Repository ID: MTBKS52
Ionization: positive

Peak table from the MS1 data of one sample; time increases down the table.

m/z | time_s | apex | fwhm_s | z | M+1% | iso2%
310.043 | 251 | 2.0e1 | 4 | - | - | -
181.054 | 252 | 3.9e1 | 3 | - | - | -
186.964 | 252 | 3.0e1 | 4 | - | - | -
159.103 | 252 | 2.3e1 | 4 | - | - | -
409.208 | 252 | 1.0e1 | 3 | - | - | -
159.972 | 252 | 9.1e0 | 5 | - | - | -
115.967 | 252 | 1.6e1 | 6 | - | - | -
597.172 | 253 | 3.0e1 | 4 | - | - | -
757.235 | 254 | 2.2e1 | 3 | - | - | -
111.987 | 255 | 1.4e1 | 4 | - | - | -
186.959 | 256 | 3.7e1 | 4 | - | - | -
694.099 | 257 | 1.4e1 | 4 | - | - | -
649.584 | 257 | 1.1e1 | 3 | - | - | -
633.128 | 257 | 2.6e1 | 4 | - | - | -
1837.400 | 257 | 2.4e1 | 3 | - | - | -
1189.334 | 257 | 2.2e1 | 3 | - | - | -
619.142 | 257 | 2.1e1 | 4 | - | - | -
945.657 | 257 | 2.0e1 | 3 | 2 | 70 | -
529.043 | 258 | 2.9e1 | 3 | - | - | -
594.646 | 258 | 2.4e1 | 4 | - | - | -
738.075 | 258 | 1.7e1 | 3 | - | - | -
100.508 | 258 | 1.0e1 | 4 | - | - | -
593.161 | 258 | 1.1e1 | 6 | - | - | -
114.976 | 259 | 1.3e1 | 13 | - | - | -
102.013 | 260 | 1.3e1 | 4 | - | - | -
139.027 | 260 | 1.0e1 | 6 | - | - | -
186.962 | 261 | 3.1e1 | 7 | - | - | -
117.937 | 261 | 1.1e1 | 3 | - | - | -
130.015 | 262 | 1.8e1 | 4 | - | - | -
664.076 | 263 | 2.5e1 | 3 | - | - | -
105.036 | 263 | 2.2e1 | 3 | - | - | -
536.227 | 263 | 1.1e1 | 4 | - | - | -
756.191 | 264 | 5.3e1 | 3 | - | - | -
755.197 | 264 | 4.1e1 | 3 | - | - | -
337.056 | 264 | 1.9e1 | 3 | - | - | -
1435.317 | 264 | 2.4e1 | 3 | - | - | -
840.131 | 264 | 2.3e1 | 4 | - | - | -
623.142 | 264 | 2.2e1 | 3 | - | - | -
658.174 | 264 | 1.0e1 | 3 | - | - | -
376.098 | 264 | 9.1e0 | 4 | - | - | -
663.142 | 265 | 2.7e1 | 4 | - | - | -
1466.284 | 265 | 2.0e1 | 2 | - | - | -
843.124 | 265 | 1.1e1 | 4 | - | - | -
801.198 | 265 | 3.5e1 | 4 | 1 | 55 | -
559.047 | 265 | 2.4e1 | 4 | - | - | -
651.623 | 265 | 2.3e1 | 3 | - | - | -
820.208 | 265 | 1.9e1 | 4 | - | - | -
809.209 | 265 | 1.8e1 | 5 | - | - | -
768.091 | 265 | 1.4e1 | 3 | - | - | -
990.685 | 265 | 1.1e1 | 3 | - | - | -
373.247 | 265 | 1.1e1 | 4 | - | - | -
652.143 | 265 | 1.0e1 | 3 | - | - | -
219.103 | 266 | 3.0e1 | 3 | - | - | -
177.056 | 266 | 1.2e1 | 4 | - | - | -
579.179 | 267 | 3.5e1 | 4 | - | - | -
111.987 | 267 | 2.2e1 | 9 | - | - | -
143.048 | 267 | 1.0e1 | 4 | - | - | -
158.010 | 268 | 2.8e1 | 5 | - | - | -
155.037 | 268 | 1.0e1 | 5 | - | - | -
112.960 | 268 | 1.2e1 | 7 | - | - | -
115.966 | 268 | 1.1e1 | 5 | - | - | -
114.973 | 269 | 9.3e0 | 5 | - | - | -
736.755 | 269 | 1.8e1 | 5 | - | - | -
771.230 | 270 | 3.4e1 | 3 | - | - | -
772.222 | 270 | 2.2e1 | 2 | - | - | -
374.238 | 270 | 1.5e1 | 4 | - | - | -
801.234 | 271 | 4.1e1 | 3 | - | - | -
110.021 | 271 | 1.7e1 | 3 | - | - | -
112.965 | 271 | 1.2e1 | 6 | - | - | -
186.963 | 271 | 3.3e1 | 7 | - | - | -
682.156 | 272 | 4.3e1 | 2 | - | - | -
715.135 | 272 | 3.9e1 | 4 | 1 | 49 | -
579.178 | 272 | 2.4e1 | 2 | - | - | -
112.018 | 273 | 1.7e1 | 15 | - | - | -
115.970 | 273 | 1.3e1 | 10 | - | - | -
130.012 | 273 | 1.2e1 | 8 | - | - | -
169.986 | 273 | 9.3e0 | 6 | - | - | -
102.015 | 273 | 1.4e1 | 14 | - | - | -
182.988 | 274 | 1.1e1 | 4 | - | - | -
758.207 | 275 | 4.1e1 | 3 | - | - | -
100.510 | 275 | 1.0e1 | 12 | - | - | -
789.207 | 276 | 1.5e1 | 3 | - | - | -
141.964 | 278 | 3.6e1 | 38 | - | - | -
559.176 | 279 | 1.3e1 | 3 | - | - | -
669.171 | 279 | 5.3e1 | 4 | - | - | -
193.088 | 279 | 1.4e1 | 4 | - | - | -
610.195 | 281 | 9.2e0 | 2 | - | - | -
114.974 | 281 | 1.5e1 | 5 | - | - | -
158.009 | 282 | 2.5e1 | 5 | - | - | -
110.018 | 282 | 1.9e1 | 6 | - | - | -
165.062 | 282 | 1.5e1 | 5 | - | - | -
596.171 | 284 | 1.5e1 | 7 | - | - | -
450.123 | 284 | 4.7e1 | 4 | - | - | -
115.968 | 285 | 1.4e1 | 11 | - | - | -
577.162 | 285 | 2.9e1 | 9 | - | - | -
102.017 | 287 | 1.6e1 | 4 | - | - | -
110.022 | 287 | 1.2e1 | 8 | - | - | -
169.980 | 288 | 1.3e1 | 5 | - | - | -
158.005 | 288 | 3.1e1 | 11 | - | - | -
758.027 | 289 | 1.0e1 | 4 | 3 | 210 | -
172.001 | 290 | 1.1e1 | 4 | - | - | -
130.012 | 290 | 1.6e1 | 17 | - | - | -
854.142 | 291 | 4.6e1 | 4 | - | - | -
147.050 | 291 | 4.3e1 | 4 | - | - | -
1654.361 | 291 | 1.3e1 | 4 | - | - | -
1625.370 | 291 | 1.8e1 | 3 | - | - | -
429.075 | 291 | 1.4e1 | 4 | - | - | -
840.135 | 291 | 1.3e1 | 4 | - | - | -
165.066 | 291 | 1.2e1 | 3 | - | - | -
195.069 | 291 | 1.2e1 | 4 | - | - | -
428.576 | 291 | 9.1e0 | 4 | - | - | -
678.095 | 292 | 2.7e1 | 4 | - | - | -
812.672 | 292 | 2.3e1 | 3 | 1 | 48 | -
804.972 | 292 | 1.6e1 | 4 | - | - | -
139.993 | 292 | 1.2e1 | 5 | - | - | -
746.685 | 292 | 9.3e0 | 3 | - | - | -
177.060 | 292 | 4.7e1 | 5 | - | - | -
793.201 | 292 | 4.3e1 | 4 | - | - | -
798.173 | 292 | 3.8e1 | 4 | - | - | -
797.682 | 292 | 3.2e1 | 4 | - | - | -
1594.343 | 292 | 3.0e1 | 3 | 1 | 117 | 67
648.090 | 292 | 2.7e1 | 4 | - | - | -
745.225 | 292 | 1.6e1 | 5 | - | - | -
596.180 | 292 | 1.4e1 | 5 | - | - | -
413.067 | 293 | 3.3e1 | 5 | - | - | -
809.152 | 293 | 2.1e1 | 4 | - | - | -
1596.379 | 293 | 1.5e1 | 4 | - | - | -
398.064 | 293 | 1.5e1 | 5 | - | - | -
798.673 | 293 | 1.3e1 | 5 | - | - | -
785.201 | 293 | 2.2e1 | 3 | - | - | -
414.067 | 293 | 1.5e1 | 3 | - | - | -
824.642 | 294 | 1.8e1 | 4 | - | - | -
102.017 | 294 | 1.7e1 | 7 | - | - | -
385.135 | 294 | 4.8e1 | 3 | - | - | -
509.132 | 295 | 2.7e1 | 3 | - | - | -
117.938 | 295 | 9.8e0 | 3 | - | - | -
595.173 | 295 | 2.9e1 | 7 | - | - | -
708.095 | 295 | 1.7e1 | 3 | - | - | -
139.026 | 295 | 1.0e1 | 7 | - | - | -
516.156 | 297 | 3.1e1 | 2 | - | - | -
100.509 | 297 | 1.4e1 | 11 | - | - | -
114.973 | 297 | 1.0e1 | 4 | - | - | -
112.019 | 298 | 2.4e1 | 3 | - | - | -
182.199 | 299 | 5.1e1 | 5 | - | - | -
145.930 | 299 | 1.5e1 | 5 | - | - | -
102.020 | 299 | 1.5e1 | 3 | - | - | -
700.199 | 300 | 1.6e1 | 4 | - | - | -
642.198 | 301 | 1.5e1 | 4 | - | - | -
594.279 | 302 | 2.6e1 | 9 | - | - | -
189.098 | 302 | 1.6e1 | 2 | - | - | -
159.968 | 302 | 1.2e1 | 9 | - | - | -
209.157 | 302 | 2.3e1 | 3 | - | - | -
569.316 | 302 | 2.0e1 | 2 | 2 | 60 | -
493.145 | 302 | 1.8e1 | 4 | - | - | -
738.119 | 302 | 1.5e1 | 3 | - | - | -
130.010 | 303 | 1.7e1 | 9 | - | - | -
493.134 | 303 | 1.4e1 | 6 | - | - | -
111.021 | 304 | 5.3e1 | 31 | - | - | -
128.957 | 304 | 4.4e1 | 7 | - | - | -
656.202 | 304 | 1.6e1 | 3 | - | - | -
154.991 | 304 | 1.3e1 | 4 | - | - | -
596.163 | 305 | 9.8e0 | 5 | - | - | -
169.982 | 306 | 1.9e1 | 5 | - | - | -
627.182 | 307 | 1.9e1 | 3 | - | - | -
112.959 | 307 | 1.1e1 | 4 | - | - | -
154.999 | 307 | 1.1e1 | 11 | - | - | -
186.959 | 308 | 3.5e1 | 11 | - | - | -
787.215 | 308 | 2.1e1 | 4 | - | - | -
145.934 | 308 | 1.0e1 | 3 | - | - | -
186.965 | 309 | 3.4e1 | 3 | - | - | -
569.197 | 309 | 1.6e1 | 3 | - | - | -
191.150 | 309 | 1.1e1 | 4 | - | - | -
594.274 | 310 | 9.1e0 | 5 | - | - | -
130.012 | 310 | 1.5e1 | 6 | - | - | -
773.238 | 311 | 3.5e1 | 5 | - | - | -
639.193 | 311 | 2.3e1 | 3 | - | - | -
607.179 | 311 | 1.2e1 | 4 | - | - | -
156.969 | 311 | 1.1e1 | 5 | - | - | -
158.007 | 312 | 2.6e1 | 6 | - | - | -
433.121 | 312 | 1.7e1 | 4 | - | - | -
145.932 | 312 | 1.3e1 | 7 | - | - | -
100.509 | 312 | 1.0e1 | 6 | - | - | -
141.965 | 313 | 3.4e1 | 4 | - | - | -
171.998 | 313 | 1.5e1 | 5 | - | - | -
105.037 | 314 | 1.4e1 | 3 | - | - | -
100.512 | 315 | 1.5e1 | 5 | - | - | -
130.013 | 315 | 1.3e1 | 6 | - | - | -
891.190 | 316 | 2.8e1 | 4 | - | - | -
112.963 | 316 | 1.5e1 | 7 | - | - | -
330.077 | 317 | 1.4e1 | 3 | - | - | -
143.967 | 317 | 9.1e0 | 3 | - | - | -
741.214 | 317 | 1.4e1 | 5 | - | - | -
792.613 | 317 | 1.0e1 | 3 | - | - | -
592.062 | 318 | 5.3e1 | 5 | 1 | 38 | -
757.214 | 318 | 2.6e1 | 5 | - | - | -
469.054 | 318 | 1.3e1 | 3 | - | - | -
214.187 | 319 | 5.3e1 | 3 | - | - | -
757.201 | 319 | 2.5e1 | 4 | - | - | -
156.976 | 319 | 1.1e1 | 5 | - | - | -
186.960 | 320 | 3.8e1 | 4 | - | - | -
